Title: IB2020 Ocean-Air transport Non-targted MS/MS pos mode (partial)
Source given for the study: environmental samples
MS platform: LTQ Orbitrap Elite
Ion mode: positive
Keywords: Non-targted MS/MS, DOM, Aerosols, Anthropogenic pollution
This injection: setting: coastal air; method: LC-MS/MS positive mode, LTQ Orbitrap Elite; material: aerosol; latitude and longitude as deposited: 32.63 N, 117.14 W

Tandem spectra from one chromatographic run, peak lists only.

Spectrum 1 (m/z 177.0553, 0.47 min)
105.0695 2
121.0648 3
121.1013 2
131.0858 3
149.0233 4
149.0590 8
149.0960 4
159.0435 2
159.0796 5
177.0545 100

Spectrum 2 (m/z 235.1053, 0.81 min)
111.0530 19
113.9633 3
131.9735 3
151.0383 50
175.1113 2
217.0851 2
217.1212 3
217.1573 3
235.1061 100

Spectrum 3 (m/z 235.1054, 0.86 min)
111.0529 17
151.0383 53
217.1221 2
217.1583 3
235.1059 100

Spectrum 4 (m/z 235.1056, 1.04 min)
111.0532 17
151.0385 45
207.0533 4
217.1213 2
217.1594 2
235.1060 100

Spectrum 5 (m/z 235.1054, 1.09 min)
111.0530 17
151.0384 47
217.1578 3
235.1059 100

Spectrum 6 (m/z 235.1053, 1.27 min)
111.0531 17
151.0385 47
217.1218 2
217.1582 2
235.1060 100

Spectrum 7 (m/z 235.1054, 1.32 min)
111.0530 19
151.0383 49
217.0854 2
235.1058 100

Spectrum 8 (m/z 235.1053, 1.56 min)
111.0529 15
151.0383 49
217.1566 2
235.1057 100

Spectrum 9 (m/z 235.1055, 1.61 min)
111.0531 17
151.0385 49
235.1060 100

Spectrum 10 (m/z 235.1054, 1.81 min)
111.0532 18
151.0385 51
217.0120 3
217.1585 2
235.1062 100

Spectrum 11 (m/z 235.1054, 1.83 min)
111.0530 17
151.0383 47
217.1584 2
235.1057 100

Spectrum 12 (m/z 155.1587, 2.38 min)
91.0538 18
92.0601 28
113.9633 4
121.0977 74
131.9738 5
155.1588 100

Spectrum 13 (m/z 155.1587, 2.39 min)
91.0537 16
92.0600 25
113.9632 3
121.0976 72
131.9738 5
155.1587 100

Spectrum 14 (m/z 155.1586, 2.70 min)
91.0537 17
92.0599 31
121.0975 77
155.1585 100

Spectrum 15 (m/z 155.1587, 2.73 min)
91.0537 16
92.0600 28
121.0975 75
131.9737 3
155.1586 100

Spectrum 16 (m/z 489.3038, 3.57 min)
489.3032 100

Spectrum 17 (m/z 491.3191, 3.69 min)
490.3071 10
491.3188 100

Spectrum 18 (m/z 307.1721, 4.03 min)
185.1359 100
186.1392 7
307.1724 80

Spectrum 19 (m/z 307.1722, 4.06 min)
185.1359 100
186.1393 7
307.1724 78

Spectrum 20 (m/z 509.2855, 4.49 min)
59.0465 4
109.0802 4
123.8927 4
203.9803 5
220.0386 4
368.8503 4
473.3070 71
474.3103 19
509.2878 100

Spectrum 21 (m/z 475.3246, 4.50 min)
474.3116 37
475.3228 100

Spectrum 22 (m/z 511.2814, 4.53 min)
473.3085 80
474.3115 20
475.3143 11
511.2830 100

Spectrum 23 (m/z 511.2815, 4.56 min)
473.3081 83
475.3150 12
511.2828 100

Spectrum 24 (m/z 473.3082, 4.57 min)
473.3082 100

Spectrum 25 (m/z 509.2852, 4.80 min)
473.3085 16
474.3116 4
509.2848 100

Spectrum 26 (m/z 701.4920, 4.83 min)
701.4907 100

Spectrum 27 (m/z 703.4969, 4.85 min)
702.4936 72
703.4962 100

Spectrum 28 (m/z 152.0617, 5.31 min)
103.0539 1
127.0542 1
128.0574 1
145.0645 2
146.0682 1
152.0618 100

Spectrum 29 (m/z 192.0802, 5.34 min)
169.0643 32
192.0802 100

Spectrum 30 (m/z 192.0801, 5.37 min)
169.0643 32
187.0421 3
192.0806 100

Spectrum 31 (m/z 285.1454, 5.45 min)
81.0696 1
91.0537 1
109.0646 1
113.0595 1
163.0491 1
189.9839 1
207.1359 1
215.0689 1
221.1514 1
225.1272 1
239.0711 1
239.1045 1
239.1413 1
257.0804 1
267.0655 1
267.1008 2
267.1379 1
267.1722 1
269.7018 1
285.1423 100

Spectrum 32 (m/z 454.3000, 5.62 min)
60.0277 7
69.0524 6
74.9247 6
86.8939 6
96.9722 6
114.0903 7
130.1116 7
184.0726 100
186.1120 48
193.1767 7
209.1644 11
210.1472 27
215.1271 50
256.8494 7
259.1522 10
326.2786 7
391.2318 11
436.3339 66
441.9462 7

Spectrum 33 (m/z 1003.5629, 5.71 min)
63.9114 3
70.9075 3
152.0001 4
216.9620 3
284.7944 4
340.2375 4
425.8114 6
475.2425 8
479.0849 4
493.2607 22
533.2903 14
533.9490 3
551.3019 35
591.3226 8
609.3348 9
610.3516 4
692.1148 4
719.4096 4
783.3039 4
863.4445 4
1003.5610 100

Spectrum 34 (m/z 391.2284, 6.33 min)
51.0242 35
52.9596 36
53.0649 34
72.9459 35
92.1249 43
95.0848 45
119.8815 35
149.0222 100
150.1171 41
154.9613 45
165.0905 42
215.1238 44
223.0562 41
235.1312 41
237.7375 39
331.1512 62
338.8476 40
341.0981 41
347.1813 84
373.1570 71
373.1959 59

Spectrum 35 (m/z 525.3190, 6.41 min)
282.1359 15
300.1467 99
318.1573 100
323.1637 6
341.1729 5
525.3261 28

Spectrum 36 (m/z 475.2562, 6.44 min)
225.0806 8
243.0895 95
257.1054 6
261.1002 87
266.1062 6
275.1157 88
293.1266 19
298.1311 4
403.2274 5
411.2040 100

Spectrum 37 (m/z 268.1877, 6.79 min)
81.0402 47
85.0639 59
94.0854 54
95.0852 85
107.1441 48
132.8674 48
133.8847 54
182.8431 95
187.8025 55
223.2013 77
250.0891 100
250.1253 87
250.1798 89

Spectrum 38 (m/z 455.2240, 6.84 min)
51.9368 2
59.0386 3
74.0844 2
78.9525 3
98.0191 3
149.0942 5
209.0753 6
211.0932 11
241.8428 3
251.1242 5
251.1978 3
261.1075 3
267.1178 8
275.2998 3
322.8657 3
376.7869 3
381.1845 10
396.7853 5
455.2200 100

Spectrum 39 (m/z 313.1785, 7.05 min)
67.0546 5
81.0694 3
85.0282 10
95.0855 6
99.0437 4
109.1006 13
121.1010 3
125.8769 3
129.0542 7
157.0999 3
159.0802 23
163.1473 3
171.0792 3
173.0238 3
185.0953 60
211.1116 9
225.1643 4
239.1057 6
253.0847 3
255.1353 8
267.0988 5
267.1367 7
267.1732 24
269.1545 3
295.0960 7
295.1326 6
295.1685 9
313.1745 100

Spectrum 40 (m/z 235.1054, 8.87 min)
111.0532 21
151.0386 53
152.0419 3
235.1055 100

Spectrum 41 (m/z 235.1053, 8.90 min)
111.0532 16
151.0387 46
235.1055 100

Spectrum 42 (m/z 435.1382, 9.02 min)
112.1115 15
243.0464 5
257.0619 4
389.1064 14
394.1104 10
407.1172 51
412.1224 100
417.3166 4
430.1334 74
435.1410 13

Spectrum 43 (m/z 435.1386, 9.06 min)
229.0304 5
271.0779 4
369.0807 5
389.1061 21
394.1103 11
407.1175 76
412.1225 100
430.1334 77
435.1404 14

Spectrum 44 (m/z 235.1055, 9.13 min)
111.0531 17
151.0385 46
235.1054 100

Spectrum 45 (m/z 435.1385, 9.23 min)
115.0749 12
146.9813 17
203.0438 7
221.0543 10
321.1426 100

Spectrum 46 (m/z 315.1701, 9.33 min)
114.9609 3
153.1019 3
154.1081 36
170.0852 70
171.0889 3
186.1645 3
315.1700 100

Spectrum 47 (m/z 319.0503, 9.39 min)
109.1009 1
123.1169 1
135.1166 1
149.1324 1
220.1248 1
223.1115 1
259.2056 1
269.1898 1
273.2214 1
301.2166 2
302.1121 1
304.0306 1
319.0507 100

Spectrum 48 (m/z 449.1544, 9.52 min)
243.0468 9
257.0620 7
271.0778 10
383.0959 6
403.1220 20
408.1257 13
421.1331 89
426.1382 100
444.1493 81
449.1555 17

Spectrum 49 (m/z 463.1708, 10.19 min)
397.1122 8
417.1380 20
422.1410 9
435.1485 100
440.1538 64
458.1647 55
463.1721 10

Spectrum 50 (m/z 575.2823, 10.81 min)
455.3329 3
456.3353 1
495.3243 1
575.2823 100

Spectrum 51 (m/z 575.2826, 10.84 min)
455.3320 4
456.3358 1
495.3285 1
575.2822 100
